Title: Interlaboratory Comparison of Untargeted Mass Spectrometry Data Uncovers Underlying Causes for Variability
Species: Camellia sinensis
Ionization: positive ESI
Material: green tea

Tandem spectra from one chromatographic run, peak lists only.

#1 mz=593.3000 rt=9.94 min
553.3561 | 100

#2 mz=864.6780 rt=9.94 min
778.5352 | 73; 779.5588 | 80; 782.5663 | 100

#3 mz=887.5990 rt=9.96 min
575.2663 | 4; 591.2614 | 100; 592.2635 | 40; 593.2662 | 9; 608.2633 | 14; 609.2714 | 83; 610.2751 | 34; 611.2765 | 6; 802.5380 | 6; 803.5438 | 4; 804.5566 | 3; 869.5579 | 47; 870.5613 | 28; 871.5657 | 8

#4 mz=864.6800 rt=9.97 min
778.5428 | 53; 779.5432 | 100; 782.5652 | 76

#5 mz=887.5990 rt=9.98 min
575.2650 | 3; 591.2613 | 100; 592.2645 | 42; 593.2673 | 9; 608.2631 | 12; 609.2715 | 90; 610.2753 | 33; 611.2772 | 6; 802.5342 | 5; 803.5500 | 5; 804.5558 | 3; 869.5603 | 47; 870.5622 | 30; 871.5641 | 8

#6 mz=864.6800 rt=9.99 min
779.5422 | 100; 780.5521 | 45; 782.5668 | 71

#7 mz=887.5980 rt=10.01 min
575.2635 | 3; 591.2612 | 100; 592.2633 | 41; 593.2676 | 8; 608.2612 | 13; 609.2709 | 83; 610.2750 | 34; 611.2731 | 6; 802.5410 | 4; 803.5475 | 4; 869.5568 | 49; 870.5613 | 31; 871.5641 | 9; 872.5645 | 2

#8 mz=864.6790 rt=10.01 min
778.5401 | 74; 779.5447 | 100; 780.5568 | 53; 782.5633 | 55

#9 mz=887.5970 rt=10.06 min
575.2676 | 3; 591.2603 | 100; 592.2630 | 42; 593.2650 | 9; 607.2511 | 2; 608.2644 | 14; 609.2709 | 82; 610.2733 | 33; 611.2759 | 7; 802.5359 | 5; 803.5527 | 4; 869.5545 | 46; 870.5592 | 30; 871.5620 | 9

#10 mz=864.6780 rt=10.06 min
778.5339 | 46; 779.5451 | 100; 782.5540 | 56

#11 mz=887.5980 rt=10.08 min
575.2642 | 4; 591.2609 | 100; 592.2632 | 42; 593.2665 | 9; 607.2538 | 2; 608.2628 | 13; 609.2700 | 85; 610.2737 | 30; 611.2731 | 6; 802.5309 | 4; 803.5515 | 4; 869.5568 | 45; 870.5602 | 31; 871.5635 | 9

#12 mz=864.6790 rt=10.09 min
778.5258 | 41; 779.5443 | 100; 782.5672 | 50

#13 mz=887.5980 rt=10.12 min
575.2635 | 4; 591.2610 | 100; 592.2643 | 42; 593.2673 | 9; 607.2552 | 3; 608.2620 | 13; 609.2716 | 87; 610.2741 | 31; 611.2759 | 7; 802.5355 | 3; 803.5557 | 3; 869.5575 | 47; 870.5601 | 33; 871.5635 | 11

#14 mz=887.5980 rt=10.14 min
575.2700 | 3; 591.2607 | 100; 592.2633 | 40; 593.2676 | 9; 608.2621 | 12; 609.2709 | 85; 610.2734 | 32; 611.2762 | 7; 802.5359 | 4; 803.5516 | 3; 804.5512 | 3; 869.5578 | 50; 870.5585 | 32; 871.5623 | 10

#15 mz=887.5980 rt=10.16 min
575.2670 | 4; 591.2605 | 100; 592.2632 | 41; 593.2668 | 8; 607.2532 | 3; 608.2605 | 12; 609.2706 | 79; 610.2736 | 32; 611.2761 | 7; 802.5318 | 3; 803.5522 | 4; 869.5563 | 45; 870.5593 | 28; 871.5662 | 9

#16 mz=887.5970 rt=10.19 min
575.2643 | 4; 591.2603 | 100; 592.2640 | 42; 593.2652 | 9; 608.2615 | 14; 609.2705 | 84; 610.2737 | 33; 611.2775 | 7; 802.5331 | 3; 803.5314 | 3; 804.5557 | 3; 869.5557 | 47; 870.5612 | 30; 871.5640 | 10

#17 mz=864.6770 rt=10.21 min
778.5426 | 78; 779.5433 | 100; 782.5677 | 58

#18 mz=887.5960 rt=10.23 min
575.2661 | 3; 591.2608 | 100; 592.2640 | 42; 593.2668 | 9; 608.2607 | 13; 609.2711 | 77; 610.2735 | 30; 611.2787 | 6; 803.5586 | 3; 853.4688 | 2; 869.5560 | 46; 870.5621 | 29; 871.5613 | 9; 872.5654 | 2

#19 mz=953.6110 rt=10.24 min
952.5027 | 1; 952.5680 | 1; 953.4569 | 1; 953.4840 | 1; 953.5801 | 100; 953.6739 | 8

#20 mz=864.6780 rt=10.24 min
639.4908 | 30; 778.5363 | 50; 779.5423 | 100; 780.5468 | 50; 782.5752 | 39; 825.4483 | 52

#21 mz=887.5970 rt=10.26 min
575.2644 | 4; 576.2641 | 2; 591.2601 | 100; 592.2635 | 41; 593.2662 | 9; 607.2540 | 3; 608.2610 | 14; 609.2704 | 77; 610.2738 | 32; 611.2751 | 6; 804.5527 | 3; 869.5559 | 47; 870.5592 | 31; 871.5613 | 9

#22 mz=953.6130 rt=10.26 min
952.5189 | 1; 952.5862 | 1; 953.5800 | 100; 953.6731 | 8

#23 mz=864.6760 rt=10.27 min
778.5436 | 78; 779.5424 | 100; 780.5417 | 64; 782.5576 | 67

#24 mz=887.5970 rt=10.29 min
575.2617 | 4; 591.2607 | 100; 592.2631 | 39; 593.2663 | 8; 607.2536 | 2; 608.2625 | 13; 609.2712 | 78; 610.2732 | 29; 611.2765 | 7; 803.5603 | 4; 853.4772 | 2; 869.5576 | 45; 870.5605 | 29; 871.5602 | 10

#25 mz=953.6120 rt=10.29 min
952.5571 | 1; 953.4819 | 1; 953.5816 | 100; 953.6766 | 8

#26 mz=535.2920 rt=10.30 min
89.0598 | 30; 133.0862 | 34; 254.2504 | 21; 281.0509 | 100; 282.2843 | 22; 357.1463 | 25; 367.1897 | 40; 371.1584 | 23; 415.0315 | 29; 493.3312 | 23; 497.2770 | 74; 497.3514 | 19; 503.1005 | 24; 507.2724 | 19

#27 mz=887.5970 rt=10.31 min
575.2641 | 4; 591.2608 | 100; 592.2630 | 39; 593.2657 | 9; 607.2540 | 2; 608.2603 | 14; 609.2707 | 78; 610.2740 | 32; 611.2763 | 7; 803.5580 | 3; 804.5552 | 2; 869.5579 | 48; 870.5596 | 30; 871.5610 | 10

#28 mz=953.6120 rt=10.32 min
952.5630 | 2; 953.4890 | 1; 953.5811 | 100; 953.6776 | 8

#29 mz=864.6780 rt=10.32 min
778.5383 | 78; 779.5293 | 100; 782.5673 | 78

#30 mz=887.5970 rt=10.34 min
575.2661 | 4; 591.2606 | 100; 592.2634 | 39; 593.2672 | 9; 607.2543 | 4; 608.2620 | 14; 609.2711 | 76; 610.2728 | 30; 611.2761 | 6; 803.5573 | 3; 869.5567 | 44; 870.5590 | 29; 871.5621 | 9; 872.5659 | 2

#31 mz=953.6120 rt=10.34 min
952.5666 | 3; 952.6047 | 1; 952.6601 | 1; 952.7285 | 1; 953.5810 | 100; 953.6766 | 21; 953.7511 | 1

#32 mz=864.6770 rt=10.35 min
778.5299 | 72; 779.5383 | 100

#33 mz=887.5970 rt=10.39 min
575.2640 | 3; 591.2599 | 100; 592.2630 | 41; 593.2666 | 9; 607.2515 | 3; 608.2606 | 13; 609.2700 | 71; 610.2737 | 31; 611.2736 | 6; 803.5602 | 4; 804.5579 | 2; 869.5570 | 47; 870.5594 | 31; 871.5641 | 10

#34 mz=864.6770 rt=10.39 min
779.5319 | 100

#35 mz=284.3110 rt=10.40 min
240.2305 | 100

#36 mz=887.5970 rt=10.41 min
575.2655 | 4; 591.2602 | 100; 592.2628 | 41; 593.2666 | 8; 607.2562 | 4; 608.2602 | 13; 609.2709 | 74; 610.2740 | 29; 611.2781 | 7; 803.5553 | 2; 869.5571 | 47; 870.5586 | 30; 871.5627 | 9

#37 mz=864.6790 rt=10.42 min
778.5338 | 76; 779.5371 | 100

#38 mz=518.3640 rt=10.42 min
281.0525 | 100

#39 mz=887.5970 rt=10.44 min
575.2639 | 3; 591.2601 | 100; 592.2631 | 41; 593.2675 | 10; 607.2532 | 3; 608.2596 | 14; 609.2706 | 72; 610.2740 | 30; 611.2781 | 6; 803.5536 | 2; 869.5570 | 46; 870.5603 | 30; 871.5621 | 10

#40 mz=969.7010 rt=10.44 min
969.5731 | 1; 969.6684 | 100; 969.7602 | 3

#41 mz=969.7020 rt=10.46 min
969.5717 | 1; 969.6699 | 100; 969.7604 | 3

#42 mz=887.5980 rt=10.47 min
575.2657 | 3; 591.2607 | 100; 592.2635 | 39; 593.2654 | 10; 607.2556 | 3; 608.2628 | 14; 609.2706 | 73; 610.2738 | 27; 611.2758 | 6; 869.5571 | 48; 870.5595 | 29; 871.5647 | 9; 872.5711 | 2

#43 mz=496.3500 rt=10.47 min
371.1617 | 100; 401.2227 | 63; 455.3132 | 46; 457.3281 | 51

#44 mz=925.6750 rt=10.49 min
925.5165 | 1; 925.5586 | 1; 925.6429 | 100; 925.7338 | 3

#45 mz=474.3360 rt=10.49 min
307.1116 | 25; 363.1717 | 100; 364.1739 | 24; 419.2382 | 36

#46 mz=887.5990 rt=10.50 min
575.2672 | 3; 591.2602 | 100; 592.2628 | 41; 593.2637 | 9; 607.2526 | 2; 608.2604 | 14; 609.2701 | 70; 610.2734 | 27; 611.2734 | 6; 869.5562 | 48; 870.5610 | 30; 871.5613 | 9

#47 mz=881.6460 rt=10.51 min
607.2552 | 100

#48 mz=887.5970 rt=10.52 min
575.2646 | 4; 591.2607 | 100; 592.2634 | 37; 593.2670 | 9; 607.2556 | 3; 608.2623 | 13; 609.2702 | 70; 610.2733 | 26; 611.2773 | 5; 869.5571 | 44; 870.5596 | 28; 871.5603 | 9; 872.5639 | 2

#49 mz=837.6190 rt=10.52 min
837.5075 | 1; 837.5900 | 100; 837.6766 | 3

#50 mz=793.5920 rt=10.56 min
793.4873 | 1; 793.5641 | 100; 793.6505 | 3

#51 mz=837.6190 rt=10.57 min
613.4806 | 100

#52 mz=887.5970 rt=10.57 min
575.2629 | 3; 591.2603 | 100; 592.2626 | 42; 593.2654 | 9; 607.2540 | 4; 608.2602 | 14; 609.2705 | 68; 610.2733 | 27; 611.2748 | 6; 869.5555 | 47; 870.5593 | 30; 871.5609 | 9

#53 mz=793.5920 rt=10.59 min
184.0748 | 100

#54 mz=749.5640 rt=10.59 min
749.4578 | 1; 749.5391 | 100; 749.6205 | 3

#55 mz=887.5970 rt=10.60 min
575.2678 | 3; 591.2602 | 100; 592.2636 | 40; 593.2662 | 8; 607.2532 | 5; 608.2614 | 13; 609.2703 | 66; 610.2749 | 24; 611.2761 | 6; 869.5559 | 45; 870.5603 | 29; 871.5641 | 9

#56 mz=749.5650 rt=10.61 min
748.5675 | 1; 749.4590 | 1; 749.5383 | 100; 749.6183 | 3

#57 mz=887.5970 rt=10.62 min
575.2656 | 3; 591.2607 | 100; 592.2630 | 39; 593.2659 | 8; 607.2558 | 4; 608.2597 | 13; 609.2704 | 63; 610.2738 | 24; 611.2747 | 6; 869.5563 | 46; 870.5605 | 30; 871.5635 | 9

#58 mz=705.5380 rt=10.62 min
663.4545 | 100

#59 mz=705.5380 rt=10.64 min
607.3914 | 71; 663.4547 | 100

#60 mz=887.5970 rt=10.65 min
575.2646 | 3; 591.2608 | 100; 592.2635 | 40; 593.2665 | 8; 607.2562 | 5; 608.2610 | 14; 609.2712 | 66; 610.2733 | 25; 611.2747 | 5; 869.5569 | 46; 870.5594 | 31; 871.5630 | 9
